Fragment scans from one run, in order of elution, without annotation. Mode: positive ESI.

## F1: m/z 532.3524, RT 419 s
|M/Z|Intensity|
|-----|-----|
|211.061|7|
|274.170|6|
|283.172|6|
|343.278|8|
|385.328|6|
|403.198|6|
|437.295|9|
|454.904|6|
|459.265|8|
|532.357|100|

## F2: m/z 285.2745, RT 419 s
|M/Z|Intensity|
|-----|-----|
|118.063|7|
|146.058|18|
|174.050|10|
|175.061|51|
|186.056|100|
|187.061|9|
|188.070|24|
|198.089|8|
|201.070|9|
|202.087|6|

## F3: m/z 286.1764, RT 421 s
|M/Z|Intensity|
|-----|-----|
|146.058|15|
|147.065|9|
|175.061|90|
|186.056|100|
|187.057|11|
|188.070|46|
|189.079|21|
|200.072|10|
|201.076|9|
|202.088|13|

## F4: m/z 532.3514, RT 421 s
|M/Z|Intensity|
|-----|-----|
|133.085|100|
|163.145|40|
|196.218|43|
|223.131|49|
|231.217|40|
|259.172|44|
|284.267|46|
|297.243|42|
|377.225|43|
|529.367|63|

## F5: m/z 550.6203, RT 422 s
|M/Z|Intensity|
|-----|-----|
|109.105|43|
|212.155|49|
|220.110|48|
|243.093|61|
|287.192|100|
|288.197|51|
|297.353|51|
|298.348|70|
|313.182|46|
|379.167|54|

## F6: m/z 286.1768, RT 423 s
|M/Z|Intensity|
|-----|-----|
|146.063|9|
|147.067|10|
|159.067|9|
|174.053|13|
|175.063|73|
|176.069|12|
|186.055|76|
|188.069|22|
|202.087|9|
|286.180|100|

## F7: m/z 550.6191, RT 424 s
|M/Z|Intensity|
|-----|-----|
|115.967|5|
|137.107|5|
|164.009|5|
|177.160|7|
|298.344|19|
|332.286|6|
|357.183|6|
|445.476|5|
|451.294|6|
|550.624|100|

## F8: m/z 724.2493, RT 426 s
|M/Z|Intensity|
|-----|-----|
|333.038|11|
|417.096|9|
|433.123|7|
|667.207|18|
|668.199|7|
|669.202|12|
|683.228|100|
|684.233|55|
|685.229|58|
|686.238|17|

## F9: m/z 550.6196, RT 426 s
|M/Z|Intensity|
|-----|-----|
|210.080|6|
|243.183|5|
|296.332|6|
|298.344|12|
|299.362|6|
|410.267|7|
|441.477|7|
|443.206|7|
|520.941|7|
|550.625|100|

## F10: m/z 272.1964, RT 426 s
|M/Z|Intensity|
|-----|-----|
|129.064|16|
|158.072|12|
|159.068|100|
|172.080|21|
|175.052|14|
|184.074|56|
|185.086|33|
|188.072|12|
|198.094|13|
|270.185|98|

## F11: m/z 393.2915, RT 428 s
|M/Z|Intensity|
|-----|-----|
|115.892|3|
|149.022|100|
|150.027|9|
|167.049|6|
|168.033|3|
|238.169|4|
|281.174|4|

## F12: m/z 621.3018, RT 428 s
|M/Z|Intensity|
|-----|-----|
|213.167|14|
|223.052|80|
|241.064|25|
|271.206|34|
|279.114|52|
|297.129|15|
|335.179|35|
|453.124|44|
|509.186|100|
|510.186|15|

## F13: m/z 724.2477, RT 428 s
|M/Z|Intensity|
|-----|-----|
|226.962|6|
|359.040|11|
|415.107|9|
|627.178|6|
|667.202|23|
|669.205|12|
|683.233|100|
|684.236|28|
|685.228|48|
|686.229|13|

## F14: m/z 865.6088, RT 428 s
|M/Z|Intensity|
|-----|-----|
|150.019|35|
|171.138|32|
|220.082|34|
|244.165|87|
|393.293|47|
|444.348|35|
|471.101|53|
|495.291|100|
|496.299|43|
|729.214|42|

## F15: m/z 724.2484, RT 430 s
|M/Z|Intensity|
|-----|-----|
|381.060|7|
|399.073|8|
|415.106|11|
|667.192|17|
|668.218|7|
|669.200|7|
|683.229|100|
|684.228|33|
|685.230|59|
|686.217|10|

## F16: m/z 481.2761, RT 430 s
|M/Z|Intensity|
|-----|-----|
|116.056|70|
|249.143|76|
|282.121|81|
|284.148|70|
|293.133|89|
|299.059|89|
|349.217|100|
|411.133|92|
|437.270|81|
|443.340|73|

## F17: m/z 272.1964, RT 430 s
|M/Z|Intensity|
|-----|-----|
|130.065|10|
|139.145|6|
|159.068|40|
|172.075|31|
|175.063|15|
|184.078|32|
|185.082|9|
|186.095|10|
|270.187|43|
|272.198|100|

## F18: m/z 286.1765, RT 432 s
|M/Z|Intensity|
|-----|-----|
|146.061|22|
|147.066|19|
|175.062|79|
|176.070|14|
|186.055|100|
|187.059|45|
|188.069|24|
|189.078|20|
|200.072|21|
|202.086|12|

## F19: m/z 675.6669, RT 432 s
|M/Z|Intensity|
|-----|-----|
|111.116|6|
|135.116|4|
|149.133|6|
|198.185|5|
|219.213|5|
|303.305|19|
|321.316|30|
|322.317|5|
|338.341|100|
|339.345|23|

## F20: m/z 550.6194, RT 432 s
|M/Z|Intensity|
|-----|-----|
|118.084|3|
|121.067|2|
|188.073|2|
|287.197|3|
|298.343|11|
|299.346|3|
|352.142|3|
|511.286|9|
|548.767|3|
|550.627|100|

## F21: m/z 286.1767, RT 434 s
|M/Z|Intensity|
|-----|-----|
|146.060|28|
|147.067|17|
|174.053|9|
|175.063|100|
|186.054|95|
|187.058|35|
|188.069|20|
|200.072|13|
|201.080|10|
|202.082|12|

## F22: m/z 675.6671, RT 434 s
|M/Z|Intensity|
|-----|-----|
|156.142|9|
|185.190|10|
|226.222|12|
|239.233|9|
|282.282|16|
|286.178|19|
|303.303|42|
|321.316|17|
|338.340|100|
|339.355|16|

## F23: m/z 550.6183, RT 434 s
|M/Z|Intensity|
|-----|-----|
|107.084|24|
|125.098|35|
|132.109|26|
|190.001|25|
|223.128|23|
|296.336|37|
|298.348|100|
|299.349|57|
|507.370|23|
|509.312|79|

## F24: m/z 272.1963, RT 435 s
|M/Z|Intensity|
|-----|-----|
|159.069|77|
|160.066|14|
|168.078|18|
|172.075|27|
|175.060|31|
|184.076|58|
|186.065|13|
|188.074|31|
|198.101|13|
|270.185|100|

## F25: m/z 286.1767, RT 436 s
|M/Z|Intensity|
|-----|-----|
|146.059|27|
|147.068|16|
|159.069|12|
|174.060|21|
|175.062|86|
|186.055|100|
|187.061|23|
|188.073|28|
|189.073|10|
|200.070|11|

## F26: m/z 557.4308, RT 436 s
|M/Z|Intensity|
|-----|-----|
|132.175|2|
|260.167|4|
|263.142|3|
|267.113|3|
|284.163|5|
|355.343|2|
|538.531|3|
|555.166|3|
|555.365|6|
|557.439|100|

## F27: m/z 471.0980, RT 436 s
|M/Z|Intensity|
|-----|-----|
|116.056|6|
|149.130|6|
|172.116|66|
|173.117|8|
|242.974|6|
|311.297|7|
|427.289|7|
|468.448|7|
|469.385|100|
|471.095|20|

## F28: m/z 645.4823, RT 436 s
|M/Z|Intensity|
|-----|-----|
|156.091|7|
|260.165|27|
|291.230|7|
|312.208|7|
|397.993|7|
|430.373|7|
|584.453|7|
|591.392|14|
|642.924|6|
|645.491|100|

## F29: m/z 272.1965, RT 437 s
|M/Z|Intensity|
|-----|-----|
|159.071|46|
|160.074|23|
|172.074|56|
|173.081|8|
|175.059|9|
|184.081|20|
|185.085|23|
|188.070|13|
|270.187|41|
|272.199|100|

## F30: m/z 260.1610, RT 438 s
|M/Z|Intensity|
|-----|-----|
|146.059|5|
|147.066|13|
|174.052|6|
|175.062|47|
|176.063|9|
|186.055|9|
|188.066|11|
|189.070|3|
|258.152|5|
|260.164|100|

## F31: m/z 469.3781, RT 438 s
|M/Z|Intensity|
|-----|-----|
|116.050|28|
|172.116|100|
|195.015|15|
|261.260|15|
|270.153|14|
|286.028|16|
|334.230|14|
|368.279|18|
|368.365|17|
|431.304|21|

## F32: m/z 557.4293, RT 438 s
|M/Z|Intensity|
|-----|-----|
|144.045|21|
|173.137|25|
|220.098|31|
|288.191|100|
|289.195|45|
|302.169|31|
|316.242|43|
|533.308|23|
|554.865|23|
|555.470|28|

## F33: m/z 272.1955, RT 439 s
|M/Z|Intensity|
|-----|-----|
|159.067|59|
|160.076|12|
|168.082|14|
|172.076|41|
|173.069|13|
|175.065|23|
|184.075|69|
|185.082|29|
|188.078|14|
|270.185|100|

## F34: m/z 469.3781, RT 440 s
|M/Z|Intensity|
|-----|-----|
|116.055|5|
|172.113|35|
|173.125|2|
|239.036|3|
|260.158|3|
|382.318|2|
|429.334|2|
|434.115|3|
|466.370|3|
|469.385|100|

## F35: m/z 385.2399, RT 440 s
|M/Z|Intensity|
|-----|-----|
|102.011|8|
|104.012|9|
|118.972|14|
|119.976|9|
|160.994|37|
|162.994|9|
|172.106|9|
|176.144|10|
|273.122|100|
|319.048|9|

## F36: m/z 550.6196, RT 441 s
|M/Z|Intensity|
|-----|-----|
|72.071|2|
|244.118|2|
|251.149|2|
|286.183|2|
|296.340|2|
|298.350|13|
|299.341|2|
|443.676|2|
|541.019|2|
|550.628|100|

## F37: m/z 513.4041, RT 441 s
|M/Z|Intensity|
|-----|-----|
|116.054|55|
|172.116|77|
|173.111|58|
|196.111|45|
|253.204|54|
|260.158|48|
|279.100|48|
|386.279|51|
|473.289|49|
|511.404|100|

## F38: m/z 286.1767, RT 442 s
|M/Z|Intensity|
|-----|-----|
|146.058|9|
|147.067|12|
|174.052|5|
|175.064|45|
|176.070|9|
|186.057|61|
|188.068|7|
|189.075|8|
|200.070|7|
|286.180|100|

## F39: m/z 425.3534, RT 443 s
|M/Z|Intensity|
|-----|-----|
|209.130|3|
|229.157|3|
|258.041|5|
|351.219|3|
|377.349|3|
|391.274|3|
|407.295|11|
|409.300|4|
|423.324|100|
|425.352|19|

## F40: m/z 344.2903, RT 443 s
|M/Z|Intensity|
|-----|-----|
|160.106|2|
|202.120|1|
|230.152|3|
|231.149|1|
|240.233|3|
|244.166|1|
|314.252|5|
|328.263|15|
|329.273|7|
|344.294|100|

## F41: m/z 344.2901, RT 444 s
|M/Z|Intensity|
|-----|-----|
|146.056|11|
|240.236|17|
|258.181|14|
|299.148|10|
|313.234|11|
|314.246|36|
|315.245|16|
|328.262|100|
|329.271|50|
|330.279|14|

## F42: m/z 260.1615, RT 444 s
|M/Z|Intensity|
|-----|-----|
|146.062|8|
|147.067|12|
|159.073|5|
|175.064|46|
|176.070|9|
|186.052|10|
|188.071|18|
|189.084|5|
|258.154|6|
|260.165|100|

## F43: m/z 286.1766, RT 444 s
|M/Z|Intensity|
|-----|-----|
|146.059|12|
|147.063|7|
|174.055|9|
|175.058|40|
|176.063|7|
|186.057|41|
|187.061|8|
|188.072|25|
|200.067|8|
|286.179|100|

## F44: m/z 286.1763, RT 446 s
|M/Z|Intensity|
|-----|-----|
|146.062|12|
|175.063|62|
|176.069|10|
|186.056|80|
|187.057|30|
|188.068|20|
|200.074|10|
|201.078|8|
|202.092|7|
|286.179|100|

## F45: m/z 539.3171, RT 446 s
|M/Z|Intensity|
|-----|-----|
|132.043|4|
|288.203|4|
|309.133|4|
|441.215|21|
|442.229|7|
|495.381|4|
|496.318|4|
|497.275|100|
|498.275|21|
|499.280|6|

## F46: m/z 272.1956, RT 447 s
|M/Z|Intensity|
|-----|-----|
|159.068|100|
|168.083|53|
|172.073|36|
|175.060|63|
|184.075|56|
|185.083|47|
|188.064|29|
|200.078|24|
|224.148|20|
|270.189|82|

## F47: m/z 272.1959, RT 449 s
|M/Z|Intensity|
|-----|-----|
|159.065|25|
|167.076|8|
|172.072|20|
|173.081|24|
|175.060|8|
|184.077|36|
|185.082|28|
|186.064|9|
|270.187|30|
|272.199|100|

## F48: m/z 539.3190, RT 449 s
|M/Z|Intensity|
|-----|-----|
|140.132|11|
|217.076|9|
|258.151|8|
|284.202|9|
|441.209|9|
|455.338|10|
|470.505|9|
|497.292|21|
|516.296|9|
|537.397|100|

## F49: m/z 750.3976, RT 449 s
|M/Z|Intensity|
|-----|-----|
|537.398|5|
|613.244|5|
|634.674|5|
|693.346|15|
|694.340|5|
|709.377|100|
|710.380|44|
|711.379|52|
|712.395|13|
|746.560|5|

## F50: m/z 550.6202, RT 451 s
|M/Z|Intensity|
|-----|-----|
|151.114|20|
|251.048|16|
|286.183|21|
|298.345|40|
|299.349|27|
|307.106|24|
|327.067|20|
|328.047|20|
|363.165|16|
|497.276|100|

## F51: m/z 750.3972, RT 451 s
|M/Z|Intensity|
|-----|-----|
|260.158|6|
|286.183|6|
|472.401|3|
|663.201|4|
|693.357|8|
|695.358|7|
|709.379|100|
|710.384|38|
|711.382|51|
|712.380|14|

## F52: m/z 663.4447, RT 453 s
|M/Z|Intensity|
|-----|-----|
|327.078|9|
|383.139|29|
|439.197|59|
|440.210|17|
|495.259|100|
|496.266|24|
|551.326|74|
|552.332|18|
|607.386|21|
|608.400|9|

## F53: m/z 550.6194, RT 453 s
|M/Z|Intensity|
|-----|-----|
|259.078|3|
|296.341|4|
|298.349|8|
|363.181|5|
|421.257|4|
|441.193|5|
|459.207|3|
|497.274|12|
|548.395|4|
|550.626|100|

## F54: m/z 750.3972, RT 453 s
|M/Z|Intensity|
|-----|-----|
|86.091|4|
|88.110|5|
|693.343|8|
|695.348|5|
|696.351|6|
|709.379|100|
|710.382|38|
|711.372|33|
|712.376|14|
|714.856|4|

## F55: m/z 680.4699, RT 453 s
|M/Z|Intensity|
|-----|-----|
|383.135|27|
|439.197|80|
|440.204|20|
|495.259|100|
|496.263|21|
|551.322|73|
|552.326|20|
|607.387|74|
|608.396|30|
|663.439|16|

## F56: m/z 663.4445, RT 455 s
|M/Z|Intensity|
|-----|-----|
|327.079|10|
|383.138|28|
|439.200|54|
|440.199|11|
|495.259|100|
|496.261|31|
|551.324|86|
|552.322|31|
|607.386|32|
|608.391|14|

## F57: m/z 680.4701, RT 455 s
|M/Z|Intensity|
|-----|-----|
|327.079|20|
|439.195|61|
|495.256|100|
|496.268|45|
|551.322|83|
|552.334|21|
|607.392|83|
|608.391|47|
|663.449|48|
|677.413|25|

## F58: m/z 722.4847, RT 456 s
|M/Z|Intensity|
|-----|-----|
|439.202|62|
|440.201|13|
|495.261|100|
|496.267|14|
|551.324|66|
|607.386|57|
|608.396|28|
|663.456|16|
|685.428|99|
|686.420|19|

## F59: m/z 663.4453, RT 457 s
|M/Z|Intensity|
|-----|-----|
|327.075|10|
|383.139|27|
|439.201|54|
|440.202|16|
|495.265|100|
|496.267|23|
|551.325|68|
|552.332|19|
|607.390|41|
|608.391|11|

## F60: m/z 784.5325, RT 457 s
|M/Z|Intensity|
|-----|-----|
|118.084|7|
|122.097|100|
|123.096|38|
|124.088|8|
|439.195|8|
|495.262|12|
|496.272|10|
|551.323|4|
|607.392|6|
|663.451|10|

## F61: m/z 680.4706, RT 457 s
|M/Z|Intensity|
|-----|-----|
|383.145|17|
|439.204|32|
|440.199|24|
|495.262|100|
|496.264|28|
|551.323|69|
|552.331|23|
|607.390|64|
|608.382|22|
|663.456|21|

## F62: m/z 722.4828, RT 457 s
|M/Z|Intensity|
|-----|-----|
|384.139|18|
|439.205|19|
|495.265|100|
|496.266|41|
|551.330|69|
|552.328|25|
|607.394|45|
|608.391|19|
|663.444|25|
|685.430|59|

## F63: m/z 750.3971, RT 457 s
|M/Z|Intensity|
|-----|-----|
|88.110|11|
|275.057|5|
|276.995|5|
|333.045|4|
|523.222|5|
|693.339|9|
|709.376|100|
|710.387|34|
|711.378|37|
|712.382|16|

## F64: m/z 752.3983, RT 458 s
|M/Z|Intensity|
|-----|-----|
|88.108|17|
|633.454|6|
|655.313|8|
|695.357|8|
|709.376|100|
|710.378|32|
|711.390|39|
|712.376|19|
|713.381|6|
|714.365|5|

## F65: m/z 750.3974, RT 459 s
|M/Z|Intensity|
|-----|-----|
|88.110|5|
|265.199|4|
|652.428|3|
|693.352|7|
|694.339|6|
|695.335|10|
|709.377|100|
|710.378|43|
|711.379|45|
|712.379|13|

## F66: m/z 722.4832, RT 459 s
|M/Z|Intensity|
|-----|-----|
|439.205|13|
|495.267|17|
|496.269|14|
|551.328|22|
|552.338|8|
|607.391|23|
|608.389|10|
|663.458|9|
|685.432|100|
|686.451|9|

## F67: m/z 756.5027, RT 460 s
|M/Z|Intensity|
|-----|-----|
|94.062|62|
|271.107|10|
|337.114|10|
|424.290|9|
|490.160|10|
|685.441|20|
|686.438|11|
|711.392|41|
|712.381|100|
|713.388|40|

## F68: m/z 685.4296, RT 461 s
|M/Z|Intensity|
|-----|-----|
|393.414|1|
|461.821|1|
|497.266|1|
|608.394|1|
|661.462|1|
|685.436|100|

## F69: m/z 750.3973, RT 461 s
|M/Z|Intensity|
|-----|-----|
|88.109|6|
|209.120|3|
|333.065|4|
|693.347|12|
|694.358|4|
|695.344|3|
|709.379|100|
|710.383|40|
|711.376|52|
|712.382|13|

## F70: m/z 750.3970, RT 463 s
|M/Z|Intensity|
|-----|-----|
|271.097|4|
|631.435|4|
|653.319|5|
|693.344|10|
|694.340|9|
|695.342|4|
|709.378|100|
|710.384|50|
|711.376|40|
|712.381|15|

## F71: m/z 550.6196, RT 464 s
|M/Z|Intensity|
|-----|-----|
|263.203|4|
|283.279|2|
|288.192|3|
|298.352|8|
|299.342|2|
|313.181|50|
|382.106|3|
|483.424|2|
|548.615|2|
|550.624|100|

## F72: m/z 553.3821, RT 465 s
|M/Z|Intensity|
|-----|-----|
|263.200|6|
|298.345|4|
|299.352|3|
|313.182|100|
|314.184|15|
|315.178|6|
|550.627|26|
|551.632|14|

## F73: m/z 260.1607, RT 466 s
|M/Z|Intensity|
|-----|-----|
|147.064|8|
|174.056|7|
|175.063|60|
|176.065|11|
|186.067|8|
|187.060|8|
|188.071|12|
|202.093|9|
|258.151|11|
|260.165|100|

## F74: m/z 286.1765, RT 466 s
|M/Z|Intensity|
|-----|-----|
|146.059|11|
|147.066|23|
|148.089|11|
|175.062|100|
|186.056|77|
|189.076|16|
|198.094|15|
|200.074|11|
|203.090|16|
|258.147|13|

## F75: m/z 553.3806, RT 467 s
|M/Z|Intensity|
|-----|-----|
|144.995|4|
|263.202|8|
|269.169|4|
|286.172|4|
|298.347|14|
|313.182|63|
|314.187|10|
|550.627|100|
|551.629|60|
|553.387|12|

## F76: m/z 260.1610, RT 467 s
|M/Z|Intensity|
|-----|-----|
|130.058|6|
|147.066|14|
|158.056|4|
|162.055|6|
|175.061|60|
|176.070|8|
|186.085|5|
|188.071|13|
|258.142|6|
|260.164|100|

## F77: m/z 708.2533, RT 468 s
|M/Z|Intensity|
|-----|-----|
|299.029|9|
|317.044|9|
|333.062|9|
|651.199|14|
|653.205|8|
|667.236|100|
|668.239|36|
|669.229|50|
|670.234|13|
|671.211|8|

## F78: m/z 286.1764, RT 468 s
|M/Z|Intensity|
|-----|-----|
|159.067|10|
|162.049|14|
|175.061|29|
|185.088|7|
|186.054|68|
|188.070|33|
|202.096|10|
|240.229|9|
|284.324|10|
|286.180|100|

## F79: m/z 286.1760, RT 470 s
|M/Z|Intensity|
|-----|-----|
|146.060|11|
|147.069|10|
|166.064|5|
|175.063|44|
|176.070|6|
|186.054|49|
|188.066|13|
|200.072|7|
|214.080|6|
|286.179|100|

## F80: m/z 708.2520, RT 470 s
|M/Z|Intensity|
|-----|-----|
|333.070|12|
|383.084|12|
|384.079|10|
|417.115|10|
|651.216|10|
|667.234|100|
|668.234|42|
|669.232|48|
|670.235|15|
|685.248|10|

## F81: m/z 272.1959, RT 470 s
|M/Z|Intensity|
|-----|-----|
|159.064|32|
|160.065|8|
|161.067|9|
|172.076|24|
|175.062|13|
|184.071|29|
|185.083|17|
|188.072|10|
|270.188|30|
|272.197|100|

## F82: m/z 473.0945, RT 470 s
|M/Z|Intensity|
|-----|-----|
|116.052|23|
|172.114|100|
|173.124|11|
|263.158|8|
|286.032|7|
|307.159|7|
|309.039|7|
|359.148|7|
|471.089|8|
|471.365|7|

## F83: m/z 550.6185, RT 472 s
|M/Z|Intensity|
|-----|-----|
|155.065|3|
|169.972|3|
|244.198|3|
|286.183|6|
|295.148|4|
|296.332|6|
|298.349|11|
|507.365|4|
|548.775|3|
|550.626|100|

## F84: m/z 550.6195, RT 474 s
|M/Z|Intensity|
|-----|-----|
|135.004|11|
|160.066|9|
|250.211|10|
|298.352|100|
|299.350|11|
|303.142|11|
|410.295|9|
|445.236|10|
|547.879|13|
|548.355|13|

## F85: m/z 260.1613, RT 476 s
|M/Z|Intensity|
|-----|-----|
|131.054|5|
|133.051|7|
|146.057|10|
|147.063|10|
|159.062|9|
|172.076|7|
|175.061|46|
|187.060|5|
|188.071|10|
|260.165|100|

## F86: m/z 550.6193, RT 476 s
|M/Z|Intensity|
|-----|-----|
|123.117|3|
|142.938|4|
|286.172|5|
|298.349|13|
|299.355|3|
|315.166|3|
|530.632|4|
|547.341|6|
|548.607|3|
|550.627|100|

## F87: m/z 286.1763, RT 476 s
|M/Z|Intensity|
|-----|-----|
|132.043|9|
|147.065|10|
|162.056|12|
|174.058|16|
|175.062|66|
|186.057|100|
|187.054|17|
|188.070|38|
|202.090|13|
|286.180|84|

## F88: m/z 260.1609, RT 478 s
|M/Z|Intensity|
|-----|-----|
|146.066|15|
|147.068|16|
|159.066|7|
|175.062|73|
|186.053|4|
|188.070|11|
|189.079|7|
|200.104|4|
|258.148|7|
|260.164|100|

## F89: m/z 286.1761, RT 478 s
|M/Z|Intensity|
|-----|-----|
|158.058|22|
|174.061|16|
|175.064|78|
|176.065|18|
|186.055|64|
|187.052|15|
|188.067|16|
|201.085|13|
|284.326|15|
|286.179|100|

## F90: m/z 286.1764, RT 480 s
|M/Z|Intensity|
|-----|-----|
|146.063|17|
|167.110|16|
|174.061|14|
|175.061|67|
|176.068|15|
|185.078|14|
|186.054|100|
|188.072|46|
|200.076|23|
|214.122|17|

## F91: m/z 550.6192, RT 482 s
|M/Z|Intensity|
|-----|-----|
|251.039|18|
|255.074|23|
|286.183|20|
|296.212|21|
|296.347|25|
|298.350|100|
|467.333|19|
|508.356|21|
|528.008|23|
|530.457|21|

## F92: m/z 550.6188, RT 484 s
|M/Z|Intensity|
|-----|-----|
|259.234|2|
|289.145|3|
|296.343|3|
|298.349|14|
|299.355|4|
|300.340|2|
|332.157|2|
|509.379|3|
|527.392|2|
|550.626|100|

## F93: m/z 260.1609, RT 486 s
|M/Z|Intensity|
|-----|-----|
|147.067|13|
|159.067|4|
|174.060|4|
|175.061|54|
|176.065|6|
|186.056|8|
|188.068|15|
|189.052|5|
|258.150|8|
|260.165|100|

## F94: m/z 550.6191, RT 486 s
|M/Z|Intensity|
|-----|-----|
|96.014|3|
|213.167|2|
|298.340|13|
|299.354|6|
|328.382|2|
|379.208|2|
|431.939|2|
|509.352|3|
|547.342|3|
|550.623|100|

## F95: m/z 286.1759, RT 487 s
|M/Z|Intensity|
|-----|-----|
|104.051|11|
|146.058|27|
|147.069|12|
|172.074|13|
|175.058|12|
|176.067|12|
|186.055|100|
|188.066|18|
|284.325|11|
|286.179|80|

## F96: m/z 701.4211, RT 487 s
|M/Z|Intensity|
|-----|-----|
|455.202|6|
|513.273|4|
|523.387|5|
|569.303|4|
|697.413|5|
|701.427|100|

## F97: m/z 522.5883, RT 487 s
|M/Z|Intensity|
|-----|-----|
|135.122|81|
|161.099|62|
|171.972|65|
|270.312|59|
|298.354|97|
|333.286|57|
|481.342|59|
|483.330|86|
|510.144|100|

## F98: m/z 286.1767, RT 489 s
|M/Z|Intensity|
|-----|-----|
|146.064|31|
|147.075|11|
|174.053|26|
|175.062|45|
|186.055|58|
|187.058|16|
|188.071|33|
|200.070|11|
|201.082|19|
|286.180|100|

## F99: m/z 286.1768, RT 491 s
|M/Z|Intensity|
|-----|-----|
|146.061|25|
|174.054|18|
|175.061|93|
|186.054|100|
|187.056|26|
|188.072|12|
|189.080|11|
|201.079|12|
|214.072|13|
|272.201|12|

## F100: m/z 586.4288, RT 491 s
|M/Z|Intensity|
|-----|-----|
|306.127|27|
|307.132|13|
|362.188|32|
|418.246|46|
|419.254|16|
|474.313|100|
|475.318|57|
|530.372|48|
|531.380|19|
|532.374|15|

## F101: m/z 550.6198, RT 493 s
|M/Z|Intensity|
|-----|-----|
|296.366|34|
|298.343|100|
|299.365|75|
|300.352|39|
|379.181|68|
|414.268|34|
|507.358|42|
|509.418|34|
|511.386|34|
|548.862|37|

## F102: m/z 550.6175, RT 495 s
|M/Z|Intensity|
|-----|-----|
|130.153|28|
|267.207|35|
|286.183|33|
|296.332|31|
|298.352|100|
|299.351|35|
|497.413|25|
|509.374|30|
|547.175|29|
|548.712|32|

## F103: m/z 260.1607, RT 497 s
|M/Z|Intensity|
|-----|-----|
|133.050|6|
|146.050|9|
|146.125|6|
|147.066|7|
|148.066|6|
|175.061|49|
|186.058|5|
|188.066|19|
|226.127|5|
|260.163|100|

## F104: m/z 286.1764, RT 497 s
|M/Z|Intensity|
|-----|-----|
|146.058|23|
|172.077|8|
|175.061|53|
|186.054|63|
|187.057|14|
|188.070|15|
|189.077|9|
|201.078|10|
|202.088|7|
|286.178|100|

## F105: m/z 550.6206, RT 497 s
|M/Z|Intensity|
|-----|-----|
|173.153|3|
|298.349|14|
|299.350|3|
|379.195|3|
|487.313|4|
|508.374|3|
|509.386|3|
|535.472|3|
|548.172|2|
|550.623|100|

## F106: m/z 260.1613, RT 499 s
|M/Z|Intensity|
|-----|-----|
|147.060|7|
|159.067|9|
|173.077|4|
|175.063|96|
|176.067|18|
|186.061|10|
|188.074|30|
|190.079|4|
|258.150|8|
|260.162|100|

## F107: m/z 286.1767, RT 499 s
|M/Z|Intensity|
|-----|-----|
|146.060|19|
|158.056|18|
|159.063|21|
|175.062|98|
|176.072|30|
|186.055|100|
|187.051|30|
|188.070|57|
|202.089|19|
|261.826|21|

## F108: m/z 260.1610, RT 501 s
|M/Z|Intensity|
|-----|-----|
|144.083|13|
|146.059|35|
|147.067|41|
|159.069|22|
|160.076|11|
|161.051|9|
|175.062|100|
|176.070|11|
|186.054|13|
|189.071|12|

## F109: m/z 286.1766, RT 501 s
|M/Z|Intensity|
|-----|-----|
|146.058|13|
|158.056|8|
|174.051|12|
|175.062|36|
|186.057|95|
|188.067|10|
|189.080|7|
|201.079|11|
|284.338|9|
|286.180|100|

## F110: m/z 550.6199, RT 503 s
|M/Z|Intensity|
|-----|-----|
|108.075|17|
|194.010|24|
|286.183|58|
|298.350|100|
|299.357|32|
|303.152|17|
|372.154|17|
|373.151|22|
|379.168|17|
|548.843|21|

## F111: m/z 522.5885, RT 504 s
|M/Z|Intensity|
|-----|-----|
|135.115|9|
|149.123|9|
|152.064|7|
|260.165|9|
|298.340|20|
|299.346|8|
|311.233|10|
|484.377|8|
|519.299|7|
|522.594|100|

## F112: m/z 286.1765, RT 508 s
|M/Z|Intensity|
|-----|-----|
|146.058|13|
|162.053|11|
|175.065|100|
|176.068|16|
|186.055|68|
|187.058|25|
|188.070|34|
|200.075|18|
|201.079|12|
|202.091|13|

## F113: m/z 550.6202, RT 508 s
|M/Z|Intensity|
|-----|-----|
|187.933|3|
|286.191|2|
|298.344|29|
|299.343|4|
|314.171|2|
|507.360|4|
|509.386|2|
|510.387|2|
|511.586|3|
|550.627|100|

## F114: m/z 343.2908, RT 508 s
|M/Z|Intensity|
|-----|-----|
|97.104|6|
|183.173|16|
|196.111|5|
|230.036|6|
|232.916|6|
|239.131|3|
|240.235|100|
|241.236|19|
|325.685|3|
|340.200|5|

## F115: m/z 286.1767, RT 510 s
|M/Z|Intensity|
|-----|-----|
|146.059|11|
|172.073|13|
|175.062|69|
|186.056|61|
|187.058|15|
|188.068|23|
|189.076|8|
|200.071|10|
|202.090|12|
|286.178|100|

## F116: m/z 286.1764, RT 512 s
|M/Z|Intensity|
|-----|-----|
|146.056|14|
|147.067|19|
|159.069|17|
|174.052|29|
|175.064|82|
|176.073|11|
|186.054|74|
|188.068|21|
|202.080|11|
|286.179|100|

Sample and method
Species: Pseudomonas aeruginosa
Instrument: microTOF LC
Sample: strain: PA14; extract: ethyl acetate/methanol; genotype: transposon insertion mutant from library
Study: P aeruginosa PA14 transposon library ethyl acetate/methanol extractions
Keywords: proteomics
